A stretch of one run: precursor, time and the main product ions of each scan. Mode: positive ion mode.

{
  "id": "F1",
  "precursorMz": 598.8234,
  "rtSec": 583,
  "peak_list": [[579.356,6],[462.031,9],[452.016,7],[430.917,13],[396.892,11],[392.880,6],[383.389,6],[362.929,25],[357.886,6],[326.813,7],[320.857,6],[312.322,6],[294.951,10],[294.936,10],[257.108,9],[246.961,7],[226.952,100],[200.950,8],[195.058,6],[184.892,9],[158.964,20],[90.977,24]]
}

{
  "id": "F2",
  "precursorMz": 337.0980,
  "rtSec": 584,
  "peak_list": [[335.258,33],[335.182,41],[335.149,41],[324.130,35],[321.318,57],[268.955,100],[264.968,43],[249.953,63],[244.849,45],[180.109,41],[177.088,49],[169.041,59],[158.961,35],[152.005,45],[137.064,71],[132.986,49],[111.078,35]]
}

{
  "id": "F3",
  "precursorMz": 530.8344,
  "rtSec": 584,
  "peak_list": [[529.321,5],[529.126,3],[465.013,4],[460.985,4],[440.063,3],[413.950,3],[393.033,4],[362.925,5],[306.882,3],[294.957,3],[276.254,3],[256.886,3],[243.804,3],[228.961,6],[226.952,100],[158.958,11],[90.976,18]]
}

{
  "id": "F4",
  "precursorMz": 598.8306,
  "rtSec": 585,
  "peak_list": [[596.432,5],[596.386,11],[572.936,6],[532.958,8],[466.068,5],[431.922,5],[430.981,5],[430.906,10],[427.938,5],[362.925,38],[294.937,7],[276.967,7],[256.972,16],[228.956,5],[227.949,5],[227.101,5],[226.954,100],[218.918,5],[158.966,25],[132.985,8],[90.975,15],[81.030,6]]
}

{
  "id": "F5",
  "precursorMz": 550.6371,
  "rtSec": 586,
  "peak_list": [[550.630,100],[547.349,3],[535.716,2],[529.116,2],[506.954,2],[506.848,2],[481.169,2],[417.303,3],[383.008,2],[345.068,2],[344.856,2],[298.346,12],[296.335,2],[281.072,2],[279.904,2],[249.951,2],[246.201,2],[243.947,5],[226.951,9],[216.924,4],[163.111,2],[90.973,3]]
}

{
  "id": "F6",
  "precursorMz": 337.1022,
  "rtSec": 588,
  "peak_list": [[337.106,100],[335.214,4],[335.176,4],[270.995,3],[254.865,4],[217.029,4],[203.166,4],[151.072,5],[142.122,4],[139.089,5],[127.931,3]]
}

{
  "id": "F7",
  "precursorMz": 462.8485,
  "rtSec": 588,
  "peak_list": [[461.075,3],[294.937,4],[254.094,4],[227.940,3],[226.951,100],[184.893,3],[158.964,33],[146.907,3],[90.976,50]]
}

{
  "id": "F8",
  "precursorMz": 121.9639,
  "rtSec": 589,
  "peak_list": [[121.966,100],[103.956,5]]
}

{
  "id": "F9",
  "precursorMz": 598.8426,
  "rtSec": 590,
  "peak_list": [[596.880,5],[530.980,6],[459.944,5],[406.315,5],[394.884,5],[388.853,6],[362.930,54],[326.896,6],[303.963,7],[294.939,17],[228.957,6],[227.955,8],[226.953,100],[208.058,6],[200.954,5],[162.999,5],[158.964,28],[120.987,5],[115.084,6],[90.978,15],[90.957,5],[87.974,6]]
}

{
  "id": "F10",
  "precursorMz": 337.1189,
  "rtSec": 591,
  "peak_list": [[335.221,100],[290.225,29],[268.939,45],[267.109,27],[226.995,34],[207.088,27],[190.967,32],[190.896,29],[135.001,69],[80.949,35]]
}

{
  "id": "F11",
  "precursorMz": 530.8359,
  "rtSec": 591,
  "peak_list": [[529.247,6],[487.043,3],[463.104,4],[461.977,4],[424.997,4],[396.933,5],[362.941,7],[314.996,4],[311.855,5],[299.044,3],[294.940,4],[243.085,5],[242.933,4],[228.963,5],[227.957,4],[226.952,100],[168.031,4],[158.965,27],[156.987,3],[101.069,4],[92.980,4],[90.977,17]]
}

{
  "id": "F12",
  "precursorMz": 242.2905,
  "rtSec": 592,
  "peak_list": [[196.975,31],[191.988,36],[187.083,39],[172.970,37],[157.091,34],[107.967,100],[85.102,30]]
}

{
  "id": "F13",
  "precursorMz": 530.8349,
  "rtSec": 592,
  "peak_list": [[465.008,3],[362.932,3],[321.097,4],[294.947,4],[293.015,4],[230.972,3],[226.949,100],[159.962,5],[158.963,17],[90.975,14]]
}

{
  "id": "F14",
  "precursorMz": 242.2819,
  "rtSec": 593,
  "peak_list": [[242.282,100],[203.132,6],[175.026,5],[172.973,7],[167.003,9],[107.970,12],[90.976,11],[85.100,7]]
}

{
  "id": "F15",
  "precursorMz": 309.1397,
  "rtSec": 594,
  "peak_list": [[264.076,28],[248.001,41],[241.041,64],[193.047,43],[190.989,31],[184.890,38],[172.982,33],[140.065,36],[123.044,36],[106.946,47],[90.976,100]]
}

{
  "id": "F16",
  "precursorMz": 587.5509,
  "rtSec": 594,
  "peak_list": [[587.549,100],[585.393,9],[547.016,5],[449.104,8],[420.893,8],[386.112,5],[368.922,7],[355.354,6],[346.885,7],[316.871,7],[272.097,5],[257.004,5],[248.877,5],[226.956,44],[218.915,9],[216.923,5],[212.976,5],[191.019,9],[190.976,6],[184.884,7],[158.966,20],[80.948,10]]
}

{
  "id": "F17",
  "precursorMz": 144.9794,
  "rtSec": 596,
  "peak_list": [[144.982,24],[131.962,13],[123.963,4],[121.966,100]]
}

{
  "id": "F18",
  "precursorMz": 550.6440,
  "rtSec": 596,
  "peak_list": [[547.974,28],[530.308,27],[508.087,34],[483.295,25],[384.862,24],[335.922,22],[326.858,22],[305.068,37],[299.341,29],[298.343,100],[297.322,27],[295.306,26],[277.955,26],[265.257,27],[245.078,21],[243.939,28],[233.073,21],[226.959,70],[195.968,23],[107.965,53],[90.976,56],[80.946,22]]
}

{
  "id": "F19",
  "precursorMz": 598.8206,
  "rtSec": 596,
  "peak_list": [[596.913,4],[595.492,6],[532.794,7],[473.090,4],[466.953,4],[436.902,4],[430.912,14],[394.883,6],[386.872,5],[362.932,41],[353.750,6],[324.979,4],[294.942,15],[283.258,5],[246.112,5],[229.083,4],[226.953,100],[200.959,7],[186.890,4],[158.965,24],[135.000,6],[90.977,19]]
}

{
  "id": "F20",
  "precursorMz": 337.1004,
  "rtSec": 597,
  "peak_list": [[337.104,100],[335.144,12],[297.167,4],[270.978,4],[266.965,5],[237.990,6],[227.209,6],[220.962,8],[207.126,8],[201.070,4],[170.098,5],[132.989,4],[90.980,7]]
}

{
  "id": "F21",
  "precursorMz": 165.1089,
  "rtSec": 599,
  "peak_list": [[165.109,30],[150.062,9],[149.096,18],[149.074,12],[148.086,12],[126.090,17],[126.064,14],[125.076,17],[124.087,100],[122.074,14],[119.980,10]]
}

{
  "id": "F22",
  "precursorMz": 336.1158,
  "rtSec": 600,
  "peak_list": [[336.121,100],[321.312,36],[313.080,10],[294.176,14],[275.161,15],[274.934,14],[271.056,12],[269.095,17],[268.996,14],[214.100,12],[202.022,12],[192.071,16],[129.978,18],[121.026,15],[111.047,16]]
}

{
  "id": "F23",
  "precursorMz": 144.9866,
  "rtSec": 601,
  "peak_list": [[131.961,11],[123.964,5],[121.966,100]]
}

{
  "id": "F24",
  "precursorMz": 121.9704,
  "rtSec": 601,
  "peak_list": [[121.967,100],[98.942,5]]
}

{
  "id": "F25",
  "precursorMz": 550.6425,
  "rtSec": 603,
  "peak_list": [[548.639,12],[531.347,14],[487.164,13],[483.148,16],[481.212,22],[436.959,17],[414.016,13],[378.054,12],[371.211,13],[359.118,18],[314.977,18],[304.131,11],[299.350,21],[299.280,12],[298.349,100],[243.944,33],[230.006,12],[216.925,18],[184.972,12],[175.015,14],[158.969,29],[87.027,12]]
}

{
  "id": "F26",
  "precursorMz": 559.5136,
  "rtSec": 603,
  "peak_list": [[559.519,100],[557.512,14],[557.382,6],[497.977,6],[492.945,8],[490.959,10],[430.191,6],[422.891,6],[420.891,6],[358.197,6],[354.907,6],[352.893,13],[328.139,6],[286.989,6],[237.054,6],[234.022,8],[228.956,8],[226.951,31],[216.917,8],[184.893,11],[158.964,28],[90.977,25]]
}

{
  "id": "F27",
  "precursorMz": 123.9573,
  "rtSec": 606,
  "peak_list": [[115.964,42],[108.059,25],[105.950,25],[90.982,49],[83.062,100]]
}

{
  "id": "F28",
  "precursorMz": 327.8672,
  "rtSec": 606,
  "peak_list": [[307.962,4],[286.987,3],[262.184,4],[259.068,3],[251.910,3],[243.091,3],[232.915,5],[223.950,4],[220.872,4],[192.901,3],[190.900,11],[160.963,3],[158.965,75],[158.884,5],[135.966,3],[90.977,100],[90.956,8]]
}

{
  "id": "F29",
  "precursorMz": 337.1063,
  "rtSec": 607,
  "peak_list": [[337.105,100],[335.172,2],[335.124,4],[319.243,3],[295.137,2],[294.212,4],[271.018,3],[270.882,5],[253.063,2],[251.019,4],[226.064,4],[202.049,3],[200.950,3],[196.024,4],[185.933,5],[170.029,3],[158.957,3],[135.005,3],[132.987,4],[90.979,5]]
}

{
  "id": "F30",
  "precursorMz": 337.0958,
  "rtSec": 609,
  "peak_list": [[335.227,100],[291.164,45],[269.077,45],[266.986,73],[263.101,67],[250.985,50],[216.924,42],[200.955,62],[194.119,40],[171.001,62],[158.965,52],[134.997,52],[97.067,60],[90.976,50]]
}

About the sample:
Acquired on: impact
Sample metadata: run type: standard; method: C18 reverse phase, ESI positive, Maxis Impact HD
Title: Malawi Legume Study
